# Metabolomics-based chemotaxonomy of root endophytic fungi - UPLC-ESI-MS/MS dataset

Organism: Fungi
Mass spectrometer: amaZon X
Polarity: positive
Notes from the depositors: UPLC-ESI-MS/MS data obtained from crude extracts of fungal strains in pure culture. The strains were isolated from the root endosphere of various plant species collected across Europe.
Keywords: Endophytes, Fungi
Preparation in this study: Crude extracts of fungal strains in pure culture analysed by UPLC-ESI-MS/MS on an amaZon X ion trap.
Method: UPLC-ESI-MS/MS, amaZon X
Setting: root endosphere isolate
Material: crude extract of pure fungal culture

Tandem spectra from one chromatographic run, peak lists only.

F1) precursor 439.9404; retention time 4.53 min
                  m/e    relative abundance
===========================================
             165.0328                    45
             261.0005                    43
             288.9761                    92
             290.0458                    35
             291.0396                   172
             306.1823                    48
             307.0088                    88
             308.0434                    34
             309.0513                    38
             317.0394                    96
             319.0163                   438
             320.0139                    82
             325.0559                    74
             335.0188                   146
             336.0772                    41
             337.0279                    82
             337.9956                    39
             344.9937                   137
             353.0066                   124
             362.9837                    75
             371.0170                    66
             376.9859                    97
             378.0177                    40
             381.0251                   137
             395.0381                    51
             420.9823                   999
             422.0119                   323
             423.0108                    87

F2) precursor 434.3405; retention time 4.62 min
                  m/e    relative abundance
===========================================
             159.0273                    63
             381.0122                   404
             382.0479                    82
             398.1566                    32
             399.0172                   999
             399.4613                    37
             400.0164                   226
             401.0446                    44
             416.0608                   345
             417.0411                    79
             418.0202                   117

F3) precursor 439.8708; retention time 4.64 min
                  m/e    relative abundance
===========================================
             164.9973                    44
             215.9780                    37
             261.1096                    35
             262.0089                    37
             263.0101                    35
             289.0667                   119
             289.9802                    34
             291.0009                   293
             306.9699                    71
             309.0397                    47
             317.0157                   135
             319.0244                   455
             320.0040                   128
             325.0450                    97
             335.0117                   216
             337.0530                   138
             338.0799                    45
             344.9945                   141
             352.9981                    99
             363.0339                   114
             371.0258                    67
             377.0396                    51
             380.9855                   137
             394.0323                    45
             394.9949                    49
             421.0218                   999
             422.0182                   396
             423.0118                    72

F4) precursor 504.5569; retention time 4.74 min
                  m/e    relative abundance
===========================================
             161.0902                    69
             205.0827                    97
             229.1241                    65
             235.1124                    61
             249.1631                    46
             265.0298                    70
             283.0890                    71
             328.0654                    58
             406.7226                    48
             415.0209                    44
             442.1190                    54
             443.1677                    48
             451.9373                    54
             459.2409                   636
             460.2574                   154
             462.9604                    44
             467.0265                    63
             467.8546                    82
             469.0907                   200
             469.3431                    69
             473.2284                    57
             485.1437                   248
             486.1437                   138
             486.7045                    56
             487.1865                   999
             488.0577                   173
             488.3317                    70
             489.3353                    63

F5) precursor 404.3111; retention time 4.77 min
                  m/e    relative abundance
===========================================
             161.0716                    40
             197.0219                    59
             232.0161                    69
             247.1157                    44
             265.1548                    36
             273.1387                    46
             277.1689                    90
             289.0782                    38
             304.1465                    54
             333.0599                    44
             334.1157                    35
             344.0125                    46
             357.0112                    49
             357.6854                    45
             358.0067                    41
             359.1069                   642
             360.0779                    97
             361.0935                    44
             369.0462                   999
             369.9999                   247
             375.0806                    74
             375.9138                    57
             383.0220                    46
             385.1410                   210
             386.0876                   662
             387.0912                   310
             387.9436                    57
             398.4284                    62

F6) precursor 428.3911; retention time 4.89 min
                  m/e    relative abundance
===========================================
             393.0931                    45
             409.2517                   231
             410.1086                   999
             411.0757                   327
             412.0466                    56

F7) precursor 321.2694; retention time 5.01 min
                  m/e    relative abundance
===========================================
             113.0046                    85
             151.0242                   158
             207.0301                   169
             235.0318                    37
             243.0293                   121
             257.0487                    69
             261.0732                    45
             271.0320                   896
             272.0094                   101
             289.0213                   999
             290.0329                   110
             303.0289                   321
             304.0123                    53

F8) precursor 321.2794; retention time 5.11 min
                  m/e    relative abundance
===========================================
             113.0253                    45
             151.0869                   144
             191.0416                    56
             207.0356                   200
             208.0133                    42
             214.9632                    69
             227.0818                    50
             229.0711                    70
             235.0579                    41
             243.0303                   150
             257.0482                    36
             259.0805                    31
             261.0636                    51
             271.0399                   966
             272.0122                   238
             285.0946                    53
             289.0095                   999
             290.0439                   132
             303.0341                   331
             303.9954                    50

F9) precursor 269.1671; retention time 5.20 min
                  m/e    relative abundance
===========================================
             111.1105                    62
             123.0716                    53
             133.1379                    54
             139.0667                    82
             141.0586                   276
             149.0856                    33
             165.1276                   227
             174.1216                    56
             175.1338                    65
             177.0070                    49
             179.1033                   112
             181.0795                    59
             191.0643                    82
             195.0922                    56
             201.0519                    53
             205.1171                   124
             207.0945                   502
             209.0964                   555
             219.0692                   181
             225.1072                   330
             233.0939                   427
             237.0176                    34
             249.0919                    83
             250.1645                    44
             251.1145                   999

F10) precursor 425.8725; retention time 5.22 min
                  m/e    relative abundance
===========================================
             177.0764                    51
             202.1023                    30
             277.0214                    33
             365.0184                   130
             381.0107                   297
             382.0187                    74
             383.0382                   106
             390.0454                    31
             391.0177                   114
             392.0581                    68
             406.2742                    50
             407.0949                    87
             408.0687                   999
             409.0511                   374
             409.3717                    36

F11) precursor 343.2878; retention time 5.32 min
                  m/e    relative abundance
===========================================
             132.9907                    96
             136.9585                    98
             168.0218                    96
             173.0031                   158
             191.9906                    86
             211.2093                   100
             214.1156                   146
             228.9814                   101
             237.1229                   150
             239.0598                   172
             244.0657                   153
             253.1279                   268
             270.1157                   128
             277.0175                   115
             294.9593                    98
             296.9518                   195
             298.2156                    95
             305.0964                   522
             306.8487                   103
             307.1497                   263
             309.1234                    87
             314.9005                    99
             315.8843                   143
             323.2139                   444
             324.0330                   451
             325.0419                   999
             326.2126                   161
             327.1848                   150

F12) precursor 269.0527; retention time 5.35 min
                  m/e    relative abundance
===========================================
             111.1069                   154
             139.0501                   363
             141.0337                   331
             147.0918                   138
             161.1112                   137
             165.0258                   192
             167.0518                   215
             179.0854                   199
             181.0684                   273
             189.0991                   110
             191.0600                   203
             193.1110                   157
             195.0689                   125
             205.0157                   305
             207.0691                   893
             208.1263                   154
             209.1006                   694
             213.0181                   139
             219.0523                   300
             220.1888                   110
             221.1805                   135
             223.0328                   154
             225.0919                   777
             233.1032                   651
             237.1166                   200
             249.0903                   885
             250.1580                   253
             251.0664                   999

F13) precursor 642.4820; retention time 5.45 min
                  m/e    relative abundance
===========================================
             347.1196                   128
             503.0827                   119
             504.0440                   112
             510.0790                    67
             519.0284                   128
             520.0773                    89
             525.9949                    63
             532.0108                   320
             533.0552                    94
             539.0493                    74
             542.0260                    54
             550.0421                    53
             555.0433                   142
             568.0449                   111
             570.0468                   132
             571.0524                   586
             572.0654                   182
             578.0408                   102
             579.9998                    70
             588.0468                   153
             589.0355                   114
             605.0857                    56
             606.0340                   518
             607.0084                   479
             608.0468                   139
             624.0278                   999
             625.0107                   310
             626.0260                    65

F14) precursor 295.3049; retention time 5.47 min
                  m/e    relative abundance
===========================================
             151.0352                   114
             259.0748                   999
             260.0732                   168
             277.0680                   653
             278.0451                    60

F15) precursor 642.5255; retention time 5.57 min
                  m/e    relative abundance
===========================================
             291.0422                   156
             321.1186                   182
             347.0809                   113
             488.0251                   108
             514.1201                    85
             532.0256                   195
             543.0314                    87
             549.9471                    74
             552.9644                    77
             563.0029                    95
             570.9949                   265
             572.0628                   100
             578.0625                   128
             580.0909                   160
             588.0356                   138
             591.0302                    82
             595.0305                    71
             597.1281                   101
             598.0731                    96
             604.9868                   135
             606.0173                   417
             606.9682                   366
             622.0216                    72
             622.8428                    95
             623.1083                   409
             624.0179                   999
             625.0802                   498
             626.0103                   154

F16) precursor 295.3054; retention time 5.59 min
                  m/e    relative abundance
===========================================
             101.1207                    60
             151.0387                    83
             177.0475                    43
             248.0860                   173
             257.1767                    31
             259.0512                   999
             260.0627                    83
             275.1494                   122
             276.0448                    50
             277.1028                   525
             278.0908                    37

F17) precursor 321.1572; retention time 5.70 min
                  m/e    relative abundance
===========================================
             151.0970                   393
             165.0452                    56
             191.0729                    56
             207.0799                   783
             208.0310                    76
             215.0681                    34
             227.0585                    46
             231.0555                    67
             243.0629                   108
             244.0513                    36
             257.0579                    36
             259.0728                    48
             261.0591                    43
             271.0217                   341
             272.0428                   124
             275.0337                    74
             285.0670                    72
             289.0041                   999
             290.0208                   149
             303.0452                   230

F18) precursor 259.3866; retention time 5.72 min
                  m/e    relative abundance
===========================================
             109.1129                   237
             114.1470                    87
             135.1278                   140
             151.0559                   353
             155.0076                    71
             161.0219                    81
             164.8975                    97
             173.9832                   999
             180.9908                    78
             183.2092                    71
             184.1468                    61
             185.1079                   174
             185.8035                    81
             187.0856                    85
             199.0386                   138
             205.0530                    79
             213.0700                   194
             215.0524                    91
             227.0707                   386
             229.1470                   158
             230.2298                   178
             231.0348                   464
             235.8156                   211
             239.0694                   282
             239.8657                   108
             241.1780                   266
             242.0609                   239
             251.8342                   187

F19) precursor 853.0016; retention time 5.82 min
                  m/e    relative abundance
===========================================
             380.3548                    34
             398.3188                   213
             399.3112                    58
             706.4158                   999
             707.3909                   403
             708.3857                    82

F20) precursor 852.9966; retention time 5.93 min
                  m/e    relative abundance
===========================================
             398.3306                   238
             399.2925                    39
             560.2981                    34
             706.4003                   999
             707.3583                   428
             708.3981                    92

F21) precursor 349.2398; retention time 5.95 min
                  m/e    relative abundance
===========================================
             130.9714                    34
             159.0338                   100
             171.0367                   213
             171.9896                    33
             175.0261                   155
             176.0041                    43
             187.0463                   428
             187.9934                    41
             189.0118                    75
             202.9740                    69
             277.0574                    33
             293.0480                    77
             303.0176                   226
             304.0429                   113
             321.0141                   289
             322.0252                    43
             330.0635                    36
             331.0178                   999
             332.0042                   241

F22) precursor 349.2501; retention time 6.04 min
                  m/e    relative abundance
===========================================
             159.0471                    83
             171.0297                    61
             175.0586                   115
             187.0368                   255
             292.9820                    32
             301.1106                    30
             303.0412                   221
             304.0457                    31
             311.1443                    68
             313.2297                    43
             321.0424                   303
             329.1761                   215
             330.0778                    98
             331.0378                   999
             332.0023                   213

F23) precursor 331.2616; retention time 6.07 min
                  m/e    relative abundance
===========================================
             187.0453                   154
             191.0878                   251
             200.0664                    65
             201.0072                    97
             203.0928                    88
             213.1201                    64
             217.1184                   101
             219.1494                    99
             241.9818                    63
             247.1175                   114
             255.1538                    82
             257.1022                    68
             266.2397                    63
             269.1566                   146
             271.1634                    97
             275.0760                   141
             283.2198                   280
             284.1831                    85
             285.0569                   142
             286.0856                    66
             293.1918                   120
             303.0375                   999
             304.0412                   247
             311.1481                   692
             312.1535                   435
             312.7211                   100
             313.1332                   654
             313.9575                    65

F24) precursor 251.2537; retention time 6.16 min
                  m/e    relative abundance
===========================================
             111.1288                   163
             121.1211                   110
             135.0943                    65
             139.0440                   999
             145.1866                   128
             149.0276                    69
             153.1288                   150
             161.0732                   279
             163.1192                   104
             167.0517                   647
             168.0811                   561
             169.0998                    64
             173.0899                   275
             174.0858                   141
             177.0734                   283
             181.0844                    96
             189.1443                   146
             191.0338                   170
             193.1502                   193
             201.1133                    72
             205.1315                   636
             207.0960                   127
             208.0739                   119
             209.0931                   721
             218.0587                    96
             231.1221                    77
             232.0882                    65
             233.1416                   473

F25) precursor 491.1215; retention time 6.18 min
                  m/e    relative abundance
===========================================
             243.0563                    94
             255.0345                    90
             282.9982                   985
             284.0290                   271
             285.0497                   220
             299.0279                   556
             300.0320                   137
             345.1702                    97
             346.9411                    71
             357.0754                    72
             381.0421                    78
             419.1156                    81
             437.0404                   225
             437.3048                    95
             445.1215                   224
             445.9785                    80
             453.2220                   275
             454.2320                   111
             455.0238                   439
             455.3818                   128
             455.9543                    82
             471.1799                   287
             472.1231                   122
             473.0465                   999
             473.2816                   225
             474.0493                   192
             474.2682                    75
             475.2573                   125

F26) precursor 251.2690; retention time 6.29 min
                  m/e    relative abundance
===========================================
             111.0320                   220
             129.0673                   110
             139.0299                   527
             144.9659                   117
             147.0958                   104
             149.1914                    81
             151.1130                    83
             159.0398                   143
             163.1018                   134
             167.0390                   426
             168.0583                   169
             168.2105                    95
             178.9967                   122
             183.0854                    90
             188.9837                   112
             193.0750                   173
             195.0036                   131
             203.0147                   306
             205.0718                   999
             207.1048                   112
             208.1301                   206
             209.1020                   608
             213.1728                   112
             221.0415                   194
             231.1202                   588
             232.1575                   779
             233.1198                   587
             236.0912                   122

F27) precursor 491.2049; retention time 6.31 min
                  m/e    relative abundance
===========================================
             283.0718                   196
             299.0415                   152
             321.1974                    77
             327.1865                    93
             345.1666                   999
             346.1774                   319
             347.2557                    98
             351.1978                   107
             363.1989                   511
             364.1998                   230
             369.1862                    83
             385.1483                    86
             401.2599                   100
             407.1155                    77
             419.2687                    86
             437.2303                    98
             439.2679                   280
             443.1572                    90
             445.1678                   150
             446.1234                    82
             453.2394                   173
             455.3297                   232
             457.2555                   323
             471.2326                   570
             472.1526                   208
             473.2003                   913
             474.0581                   236
             475.2077                   236

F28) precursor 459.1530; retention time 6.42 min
                  m/e    relative abundance
===========================================
             265.1921                    99
             267.1420                   134
             283.1921                   130
             285.1353                   165
             295.2355                    95
             299.1542                    97
             301.1939                    95
             311.1481                   175
             313.1196                   152
             341.1573                   101
             353.2243                   141
             369.1942                   117
             371.1638                   203
             383.2586                   106
             389.1945                   233
             403.2505                   179
             405.3012                   195
             409.2365                   181
             413.3140                   135
             415.1651                    93
             417.8986                   121
             421.2971                   268
             422.2926                   106
             423.2454                   435
             439.2703                   999
             440.2820                   304
             441.2507                   925
             442.2863                   308

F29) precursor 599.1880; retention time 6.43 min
                  m/e    relative abundance
===========================================
             369.1017                    31
             563.0670                   358
             564.0712                   125
             570.0176                    51
             581.0469                   999
             582.0198                   232
             583.0890                    35

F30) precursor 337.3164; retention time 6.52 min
                  m/e    relative abundance
===========================================
             132.1205                    32
             133.0561                    41
             164.0857                    33
             173.1267                    35
             190.0196                    55
             192.0013                    57
             202.9974                    35
             207.0618                   292
             208.0899                    42
             217.0661                    41
             221.0603                    64
             222.0453                   981
             223.0131                    90
             277.0474                   184
             288.0959                    33
             291.0388                    62
             292.1171                    34
             305.0696                    95
             319.0899                   999
             320.0194                   104
             320.1969                    41

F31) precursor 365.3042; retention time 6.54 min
                  m/e    relative abundance
===========================================
             131.1033                    49
             147.0555                    35
             159.0351                   234
             160.0215                    38
             175.0510                   263
             176.0668                    42
             187.0864                    87
             191.0448                    56
             231.1814                    41
             241.1013                    97
             247.1140                    51
             259.0748                    39
             265.1211                    46
             272.9287                    42
             277.1225                   117
             301.0170                    73
             304.9877                    35
             318.1616                    33
             319.0018                   232
             328.9872                   210
             329.1850                    31
             330.0325                    33
             337.0216                   140
             338.1209                    52
             346.0155                    40
             347.0559                   999
             348.0085                   147

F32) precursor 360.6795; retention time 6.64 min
                  m/e    relative abundance
===========================================
             173.0994                    65
             249.0675                    78
             273.0557                    86
             277.0322                    36
             287.0312                   119
             289.0696                    38
             291.0541                   225
             292.0207                    35
             305.0431                   183
             315.0220                   999
             316.0464                    88
             319.0464                    36
             333.0293                   410
             334.0181                    37
             341.1936                    44
             343.0597                   100

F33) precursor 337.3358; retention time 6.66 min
                  m/e    relative abundance
===========================================
             159.0602                    82
             162.0217                    73
             168.0912                    70
             182.1848                    87
             207.1413                    89
             209.0960                    91
             222.0271                   278
             223.1034                   144
             225.1389                   120
             226.0219                    79
             227.0987                   143
             230.2406                    75
             239.9071                   114
             246.1779                    93
             251.1584                   175
             259.0219                    76
             268.1156                    73
             277.1079                   199
             282.0609                   132
             283.1782                    67
             291.0616                    91
             293.2104                   123
             301.1579                   211
             318.1356                   498
             319.1054                   999
             320.1512                   246
             321.1497                    98
             322.0244                    82

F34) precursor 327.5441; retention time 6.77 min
                  m/e    relative abundance
===========================================
             151.0935                    54
             175.1153                    34
             189.1674                    60
             197.0829                    38
             209.1196                    53
             211.1098                    36
             215.0976                    34
             223.1179                    44
             225.0898                    63
             227.1827                    35
             229.1578                    32
             239.0947                    79
             241.1353                    59
             249.1601                    50
             250.1517                    31
             253.1655                    66
             263.1436                   281
             264.1573                    82
             265.2409                    77
             267.1855                    75
             271.1609                    56
             273.0801                    37
             281.1469                   301
             282.1594                    80
             291.1877                   118
             309.1481                   999
             310.1451                   204
             311.1397                    34

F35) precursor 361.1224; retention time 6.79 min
                  m/e    relative abundance
===========================================
             167.1714                   127
             173.1438                    81
             179.0220                    56
             209.0914                    65
             235.2260                    55
             241.1105                    60
             263.0964                    62
             273.0385                    83
             277.1332                   117
             281.2669                    84
             282.0622                   110
             282.2580                    56
             284.9844                    61
             287.1516                   421
             290.9073                    74
             299.2606                   185
             301.1347                    85
             305.0906                   106
             314.9968                   429
             319.1111                   106
             320.8031                    86
             323.1079                   108
             325.0478                   114
             332.9591                   163
             341.1624                   999
             342.0202                    69
             342.2280                   132
             343.1034                   337

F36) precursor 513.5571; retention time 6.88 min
                  m/e    relative abundance
===========================================
             317.1005                   260
             318.1312                    43
             329.1927                    39
             387.1871                   999
             388.2054                   219
             443.1573                   109
             455.1813                    78
             495.2470                    45

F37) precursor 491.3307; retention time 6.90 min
                  m/e    relative abundance
===========================================
             329.1486                    39
             347.1650                   999
             348.1794                   157
             365.1700                   185

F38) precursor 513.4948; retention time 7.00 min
                  m/e    relative abundance
===========================================
             159.0513                    47
             317.1308                   160
             318.1024                    38
             329.1460                    37
             331.0603                    36
             341.0702                    43
             349.0233                   113
             367.0084                    84
             369.1760                   421
             370.1593                   146
             384.1286                    34
             385.0086                    45
             387.1924                   999
             388.1783                   231
             388.2870                    37
             389.1782                    42
             424.1086                    32
             443.1549                   142
             454.2229                    69
             455.1870                    61
             477.1408                    36
             478.1377                    32
             479.1172                    73
             491.2919                    33
             494.1707                    50
             495.2354                   219
             496.1569                    65
             497.1726                   149

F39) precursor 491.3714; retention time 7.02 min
                  m/e    relative abundance
===========================================
             233.0863                    32
             277.0428                    31
             283.2253                    53
             305.1239                    34
             311.1600                    62
             312.1411                    33
             329.2513                   121
             330.2045                    71
             346.8931                    54
             347.1917                   999
             348.1642                   218
             351.1417                    34
             365.2070                   186
             408.0853                    34
             419.1838                    32
             421.2647                    34
             437.2601                    32
             439.2084                    67
             455.2092                    75
             456.2307                    45
             457.2261                    74
             469.9555                    48
             471.2178                    50
             471.9951                    30
             472.1942                    32
             473.1953                   290
             474.1070                    72
             475.2338                   149

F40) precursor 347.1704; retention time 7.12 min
                  m/e    relative abundance
===========================================
             161.0866                   105
             163.1455                    93
             191.1714                    95
             199.1377                    89
             209.0941                   145
             211.0901                    88
             225.1365                   108
             229.1657                    93
             245.1062                   135
             257.1733                   124
             263.1681                    95
             267.0800                   121
             271.1198                   106
             281.1492                   116
             285.1021                   150
             287.0657                   268
             289.9402                   139
             293.1658                   241
             299.2102                   244
             304.0507                    94
             309.0831                   257
             309.2659                    91
             311.1603                   468
             312.1570                    97
             327.1368                   999
             328.1440                   303
             329.2079                   759
             330.1892                   144

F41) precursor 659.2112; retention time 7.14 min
                  m/e    relative abundance
===========================================
             288.0525                    49
             306.0739                    55
             595.1335                    36
             597.2787                    50
             613.2957                    59
             615.3159                    54
             623.2409                   186
             624.2626                    53
             639.2394                   350
             640.2748                   229
             641.2536                   999
             642.2198                   269

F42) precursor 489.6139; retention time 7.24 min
                  m/e    relative abundance
===========================================
             281.0054                   528
             282.0526                    76
             283.0562                   330
             284.0061                    58
             299.0278                    59
             301.1748                   103
             311.1447                   141
             319.1234                    35
             329.1893                   165
             347.1081                   139
             406.0671                    35
             427.1500                    50
             437.1926                    61
             443.0755                   117
             444.0593                    62
             445.0987                    31
             453.0305                   900
             454.0285                   273
             455.0405                   142
             456.0935                    31
             461.0161                    46
             471.0038                   999
             471.9764                   285
             473.0797                   172

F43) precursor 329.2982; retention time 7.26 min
                  m/e    relative abundance
===========================================
             195.0454                    38
             199.2015                    48
             209.1599                    58
             213.0843                    65
             215.0717                    41
             223.1012                    36
             225.1071                    97
             227.0956                    36
             229.2274                    43
             237.0885                    35
             239.2368                    35
             241.1783                    46
             243.1709                    58
             251.1848                    36
             253.1242                    41
             255.1459                   101
             265.2000                   186
             267.1128                    53
             269.2677                    69
             275.1388                    62
             281.1835                    61
             283.2188                   210
             291.1827                    43
             293.1586                   177
             309.1659                   168
             310.1005                    38
             311.1989                   999
             312.1837                    88

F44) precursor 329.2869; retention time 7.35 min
                  m/e    relative abundance
===========================================
             159.0920                    47
             183.0883                    33
             197.1400                    37
             209.1152                    76
             212.1313                    45
             213.1071                    65
             223.0613                    58
             225.1472                   178
             226.1513                    70
             227.0806                    65
             237.1007                    42
             239.2084                    71
             243.0906                    40
             251.1194                    85
             255.1422                   172
             256.0888                    37
             265.1620                   299
             266.1505                    61
             269.1552                   106
             275.1270                    50
             283.1850                   289
             293.1636                   271
             294.0624                    48
             301.1212                    38
             309.1679                    51
             310.2673                    45
             311.1848                   999
             312.1352                   103

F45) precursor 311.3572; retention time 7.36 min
                  m/e    relative abundance
===========================================
             135.1380                    76
             159.1284                   120
             171.1885                   146
             183.1206                   159
             185.1762                    86
             187.0760                   137
             197.1783                   104
             199.0777                   145
             209.0294                   134
             211.1112                   177
             213.1923                   133
             223.2103                   181
             224.0941                    87
             225.1770                   517
             226.1644                   188
             227.1075                   137
             233.1453                    86
             237.1407                   148
             251.1354                   263
             255.1035                   135
             264.1777                   117
             265.1682                   967
             266.1902                   132
             267.2187                   119
             275.1503                   222
             283.1718                   191
             293.1347                   999
             294.1598                   152

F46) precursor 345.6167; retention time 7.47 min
                  m/e    relative abundance
===========================================
             159.1457                    61
             161.1568                    87
             197.1068                   112
             201.1005                   137
             203.1162                   133
             223.2068                    78
             225.1487                    80
             227.1729                   118
             239.2337                    79
             241.0782                    72
             243.1394                    67
             257.1428                   154
             263.1296                    73
             265.1896                    95
             267.1281                   233
             269.1419                   111
             281.1848                    80
             283.2218                   246
             284.1522                    64
             285.1580                   216
             291.1359                   100
             299.1871                    63
             309.1375                   333
             310.1536                   107
             311.1804                    76
             327.1837                   999
             328.1764                   141
             329.1655                    75

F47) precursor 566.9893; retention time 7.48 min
                  m/e    relative abundance
===========================================
             513.0857                    37
             531.0909                   338
             532.0818                   127
             547.1236                   132
             548.1747                    38
             549.0968                   999
             550.0770                   380

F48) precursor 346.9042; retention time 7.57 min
                  m/e    relative abundance
===========================================
             161.1022                    48
             173.0964                    46
             187.1454                    52
             189.0802                    86
             201.0511                    86
             211.0654                    75
             217.1305                    64
             219.1232                    94
             225.0875                    42
             229.1880                    45
             231.1254                   108
             239.1147                   159
             245.0567                    48
             247.0963                    47
             257.1523                   999
             258.1496                   131
             265.1999                   105
             269.2145                   117
             275.1241                   119
             283.1646                   146
             285.2921                    48
             293.1747                   185
             311.1702                   683
             312.1127                    88
             319.0139                    67
             327.1816                   141
             329.1643                   681
             330.1925                    80

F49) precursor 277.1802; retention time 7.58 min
                  m/e    relative abundance
===========================================
             121.0906                   139
             131.0355                   132
             135.1391                   171
             147.1302                   190
             149.0910                   624
             151.0078                   112
             159.1605                   206
             161.1301                   453
             163.0816                   258
             171.1089                   228
             173.1822                    89
             175.1279                   169
             177.0322                   120
             182.0219                    94
             189.0332                   138
             193.0060                   158
             195.1410                    83
             212.9590                    90
             215.1211                   238
             216.0549                    94
             217.2756                   159
             219.0846                   119
             221.1733                   191
             235.0956                   196
             239.0833                   110
             241.1400                   400
             257.1376                   398
             259.1894                   999

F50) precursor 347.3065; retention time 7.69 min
                  m/e    relative abundance
===========================================
             173.1044                    48
             187.1514                    35
             201.0939                    52
             211.2020                    50
             213.0901                    37
             225.1275                    33
             227.1642                    51
             229.1277                    71
             231.1423                   103
             239.1353                   118
             240.1132                    36
             255.0963                    57
             257.1338                   999
             258.1509                   141
             265.1765                    69
             269.1679                    77
             275.1445                    61
             283.1652                    34
             285.2087                    34
             293.1985                    84
             309.1561                    41
             311.1629                   612
             312.2014                   109
             327.1902                   135
             328.1957                    57
             328.7304                    34
             329.1701                   684
             330.1903                    95

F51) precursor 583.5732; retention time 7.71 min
                  m/e    relative abundance
===========================================
             511.0930                    39
             529.0956                   205
             530.0861                   110
             547.1260                   333
             548.0847                   121
             549.0733                    55
             565.1188                   999
             566.0953                   336
             567.0679                    65
